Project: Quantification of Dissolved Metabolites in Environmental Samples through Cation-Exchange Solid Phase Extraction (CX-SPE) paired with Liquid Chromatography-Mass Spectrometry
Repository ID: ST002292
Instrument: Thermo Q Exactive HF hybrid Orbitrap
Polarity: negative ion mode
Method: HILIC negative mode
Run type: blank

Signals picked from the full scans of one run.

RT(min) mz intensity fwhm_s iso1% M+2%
0.11 101.982 6.6e4 5 - -
0.13 112.014 3.3e5 5 - -
0.13 96.008 3.3e5 32 - -
0.13 98.955 3.2e5 3 - -
0.13 115.920 3.2e5 3 - -
0.13 84.019 3.1e5 5 - -
0.13 114.019 2.7e5 7 - -
0.13 87.019 2.6e5 5 - -
0.13 121.029 2.6e5 13 - -
0.13 71.013 2.2e5 13 - -
0.13 100.925 2.2e5 5 - -
0.13 72.992 2.2e5 8 - -
0.13 84.950 1.5e5 3 - -
0.13 129.019 1.2e5 4 - -
0.13 99.008 1.1e5 5 - -
0.13 85.003 1.1e5 6 - -
0.13 94.994 1.0e5 4 - -
0.13 68.995 1.0e5 5 - -
0.13 101.023 9.8e4 31 - -
0.13 144.991 8.0e4 4 - -
0.13 112.003 7.5e4 8 - -
0.13 113.023 7.4e4 12 - -
0.13 122.024 6.8e4 28 - -
0.13 68.024 6.7e4 25 - -
0.13 135.044 6.4e4 10 - -
0.13 103.039 6.3e4 5 - -
0.13 127.014 6.2e4 6 - -
0.13 162.982 5.5e4 4 - -
0.13 137.024 4.5e4 4 - -
0.14 98.024 3.4e5 81 - -
0.14 146.965 3.3e5 3 - -
0.14 85.040 3.0e5 6 - -
0.14 115.003 2.9e5 13 - -
0.14 103.003 2.8e5 6 - -
0.14 112.998 2.7e5 23 - -
0.14 347.004 2.2e5 3 - -
0.14 165.019 1.7e5 9 - -
0.14 200.986 1.1e5 3 - -
0.14 178.903 1.1e5 5 - -
0.14 112.039 9.9e4 12 - -
0.14 115.039 9.4e4 23 - -
0.14 63.991 8.3e4 8 - -
0.14 124.087 8.0e4 4 - -
0.14 238.913 7.3e4 6 - -
0.14 349.000 6.9e4 4 - -
0.14 101.035 6.8e4 7 - -
0.14 141.030 4.8e4 6 - -
0.14 127.039 4.7e4 8 - -
0.16 328.017 3.1e5 5 - -
0.16 195.906 3.0e5 6 - -
0.16 272.884 2.8e5 5 - -
0.16 196.903 8.2e4 6 - -
0.16 176.895 5.3e4 8 - -
0.18 127.050 1.3e5 25 - -
0.18 116.959 5.0e4 21 - -
0.19 107.024 3.4e5 14 - -
0.19 175.062 3.4e5 9 - -
0.19 108.056 3.3e5 5 - -
0.19 162.067 3.2e5 13 - -
0.19 198.079 3.2e5 4 - -
0.19 97.040 3.1e5 11 - -
0.19 173.083 3.1e5 8 - -
0.19 146.072 3.0e5 14 - -
0.19 189.078 3.0e5 9 - -
0.19 138.067 3.0e5 13 - -
0.19 116.024 2.8e5 9 - -
0.19 172.062 2.8e5 14 - -
0.19 108.019 2.5e5 4 - -
0.19 134.072 2.4e5 9 - -
0.19 187.062 2.4e5 5 - -
0.19 61.115 2.4e5 20 - -
0.19 161.083 2.3e5 9 - -
0.19 67.029 2.2e5 9 - -
0.19 160.051 2.2e5 5 - -
0.19 162.078 2.2e5 13 - -
0.19 121.040 2.1e5 15 - -
0.19 89.013 2.1e5 8 - -
0.19 225.090 2.1e5 5 - -
0.19 200.094 2.0e5 5 - -
0.19 185.083 2.0e5 5 - -
0.19 173.046 1.9e5 15 - -
0.19 202.074 1.9e5 14 - -
0.19 111.019 1.9e5 27 - -
0.19 210.079 1.8e5 5 - -
0.19 183.067 1.8e5 9 - -
0.19 184.063 1.8e5 4 - -
0.19 113.035 1.7e5 23 - -
0.19 191.094 1.7e5 6 - -
0.19 160.062 1.7e5 5 - -
0.19 133.040 1.6e5 8 - -
0.19 165.078 1.6e5 8 - -
0.19 146.035 1.5e5 9 - -
0.19 228.089 1.5e5 8 - -
0.19 212.018 1.5e5 7 - -
0.19 125.035 1.4e5 15 - -
0.19 161.046 1.4e5 14 - -
0.19 104.024 1.4e5 4 - -
0.19 201.078 1.3e5 5 - -
0.19 188.057 1.3e5 5 - -
0.19 148.062 1.2e5 9 - -
0.19 135.030 1.2e5 8 - -
0.19 203.094 1.2e5 5 - -
0.19 211.074 1.2e5 4 - -
0.19 164.083 1.2e5 10 - -
0.19 241.085 1.2e5 5 - -
0.19 188.094 1.2e5 9 - -
0.19 212.874 1.2e5 6 - -
0.19 196.064 1.1e5 10 - -
0.19 176.083 1.1e5 9 - -
0.19 151.062 1.1e5 8 - -
0.19 146.046 1.1e5 4 - -
0.19 123.019 1.1e5 11 - -
0.19 255.101 1.1e5 12 - -
0.19 94.040 1.1e5 8 - -
0.19 79.029 1.0e5 8 - -
0.19 239.106 1.0e5 13 - -
0.19 191.057 1.0e5 8 - -
0.19 174.067 1.0e5 5 - -
0.19 138.030 1.0e5 9 - -
0.19 155.036 9.8e4 6 - -
0.19 166.957 9.7e4 46 - -
0.19 158.072 9.6e4 5 - -
0.19 211.281 9.6e4 18 - -
0.19 98.035 9.6e4 24 - -
0.19 137.046 9.3e4 22 - -
0.19 199.074 9.2e4 13 - -
0.19 142.040 9.1e4 5 - -
0.19 146.024 9.1e4 43 - -
0.19 117.045 8.8e4 13 - -
0.19 179.057 8.8e4 8 - -
0.19 125.071 8.5e4 8 - -
0.19 61.027 7.9e4 11 - -
0.19 242.105 7.9e4 14 - -
0.19 139.051 7.8e4 11 - -
0.19 227.105 7.8e4 13 - -
0.19 176.057 7.6e4 15 - -
0.19 240.089 7.6e4 11 - -
0.19 179.093 7.4e4 7 - -
0.19 154.062 7.1e4 14 - -
0.19 165.041 7.0e4 26 - -
0.19 140.046 6.6e4 11 - -
0.19 229.085 6.6e4 31 - -
0.19 232.084 6.5e4 10 - -
0.19 182.047 6.3e4 5 - -
0.19 308.049 6.1e4 13 - -
0.19 205.073 6.0e4 13 - -
0.19 139.062 6.0e4 7 - -
0.19 226.073 5.8e4 10 - -
0.19 180.078 5.6e4 11 - -
0.19 149.071 5.3e4 9 - -
0.19 61.009 4.9e4 11 - -
0.19 151.039 4.7e4 7 - -
0.21 61.996 3.6e5 39 - -
0.21 96.976 3.0e5 9 - -
0.21 61.017 2.1e5 5 - -
0.21 115.029 1.1e5 5 - -
0.21 158.047 9.6e4 9 - -
0.21 230.105 8.1e4 5 - -
0.21 237.090 7.9e4 5 - -
0.21 187.073 7.7e4 4 - -
0.21 147.031 7.5e4 5 - -
0.21 148.113 7.2e4 11 - -
0.21 199.062 6.8e4 6 - -
0.21 193.073 6.7e4 24 - -
0.21 251.106 6.3e4 11 - -
0.21 283.629 6.2e4 22 - -
0.21 158.126 5.5e4 45 - -
0.21 151.051 5.5e4 30 - -
0.21 158.016 4.5e4 16 - -
0.23 92.050 1.7e5 34 - -
0.23 102.055 7.8e4 15 - -
0.23 99.044 5.6e4 21 - -
0.24 158.008 3.1e5 76 10 -
0.24 212.131 1.0e5 14 - -
0.24 61.004 5.7e4 8 - -
0.24 113.060 5.0e4 17 - -
0.26 122.967 2.1e5 89 - -
0.26 188.939 1.2e5 72 - -
0.27 99.019 2.3e5 26 - -
0.27 147.056 6.3e4 12 - -
0.29 73.028 2.5e5 177 - -
0.29 128.034 1.2e5 59 - -
0.29 129.055 8.3e4 31 - -
0.29 250.145 6.8e4 61 - -
0.29 152.035 5.1e4 38 - -
0.31 157.086 4.9e4 49 - -
0.31 61.009 4.8e4 7 - -
0.32 272.019 1.9e5 81 - -
0.32 162.960 7.8e4 74 - -
0.32 227.819 5.3e4 4 - -
0.34 72.008 1.9e5 62 - -
0.34 126.030 6.4e4 17 - -
0.34 164.035 5.6e4 71 - -
0.34 145.983 5.1e4 30 - -
0.34 312.173 4.8e4 30 - -
0.34 239.093 4.6e4 15 - -
0.36 117.055 4.9e4 66 - -
0.37 224.013 1.1e5 84 - -
0.37 76.003 7.9e4 15 - -
0.37 117.091 5.3e4 36 - -
